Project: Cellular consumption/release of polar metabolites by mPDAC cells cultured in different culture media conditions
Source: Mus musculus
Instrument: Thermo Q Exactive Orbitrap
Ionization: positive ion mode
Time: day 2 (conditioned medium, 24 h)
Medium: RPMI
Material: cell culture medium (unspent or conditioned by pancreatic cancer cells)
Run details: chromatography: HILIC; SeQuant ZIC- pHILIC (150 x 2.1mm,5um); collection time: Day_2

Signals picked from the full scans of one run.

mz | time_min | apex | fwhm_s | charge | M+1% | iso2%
171.077 | 15.27 | 4.4e4 | 10 | - | - | -
335.081 | 15.33 | 4.5e4 | 7 | - | - | -
259.171 | 15.37 | 9.4e4 | 22 | - | - | -
175.113 | 15.39 | 3.2e5 | 15 | - | - | -
70.065 | 15.45 | 1.0e5 | 7 | - | - | -
157.108 | 15.45 | 4.6e4 | 11 | - | - | -
638.132 | 15.45 | 4.3e4 | 16 | - | - | -
212.105 | 15.65 | 6.8e4 | 45 | - | - | -
83.061 | 15.69 | 5.8e5 | 9 | - | - | -
70.065 | 15.77 | 5.4e4 | 7 | - | - | -
262.889 | 15.85 | 7.4e4 | 19 | - | - | -
279.915 | 15.85 | 5.4e4 | 22 | - | - | -
274.960 | 15.87 | 8.8e4 | 19 | - | - | -
139.051 | 15.87 | 4.8e4 | 28 | - | - | -
257.933 | 15.89 | 2.1e5 | 21 | - | - | -
284.871 | 15.89 | 5.6e4 | 24 | - | - | -
325.897 | 15.89 | 5.1e4 | 17 | - | - | -
337.900 | 15.93 | 6.1e4 | 18 | - | - | -
139.051 | 16.08 | 5.2e4 | 10 | - | - | -
145.109 | 16.12 | 8.4e4 | 35 | - | - | -
212.087 | 16.26 | 6.3e4 | 22 | - | - | -
